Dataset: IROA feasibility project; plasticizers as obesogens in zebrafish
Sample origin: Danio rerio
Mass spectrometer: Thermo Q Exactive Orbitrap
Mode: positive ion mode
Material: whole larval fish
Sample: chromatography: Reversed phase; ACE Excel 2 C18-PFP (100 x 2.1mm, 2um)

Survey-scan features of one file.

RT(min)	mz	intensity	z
0.59	93.015	1.3e5	-
0.59	136.509	1.3e5	-
0.59	279.910	1.3e5	-
0.59	115.495	1.2e5	-
0.59	220.981	1.2e5	-
0.59	96.526	1.2e5	-
0.59	133.976	1.1e5	-
0.59	344.875	1.1e5	-
0.59	260.010	1.0e5	-
0.59	328.896	1.0e5	-
0.59	149.023	9.6e4	-
0.59	127.504	9.5e4	-
0.59	106.963	9.1e4	-
0.59	192.940	8.5e4	-
0.59	163.045	7.8e4	-
0.59	186.019	7.5e4	-
0.59	224.990	7.5e4	-
0.59	95.031	7.3e4	-
0.59	114.478	7.0e4	-
0.59	93.513	6.9e4	-
0.59	116.002	6.9e4	-
0.59	283.939	6.8e4	-
0.59	238.883	6.5e4	-
0.59	119.014	6.4e4	-
0.59	92.018	6.2e4	-
0.59	266.016	3.7e4	-
0.59	205.971	3.6e4	-
0.59	147.989	2.9e5	-
0.59	95.044	2.8e5	-
0.59	84.038	2.8e5	-
0.59	134.992	2.7e5	-
0.59	97.991	2.6e5	-
0.59	133.983	2.6e5	-
0.59	223.989	2.6e5	-
0.59	71.029	2.6e5	-
0.59	114.987	2.6e5	1
0.59	187.987	2.5e5	-
0.59	154.497	2.3e5	-
0.59	140.961	2.2e5	-
0.59	124.500	2.1e5	-
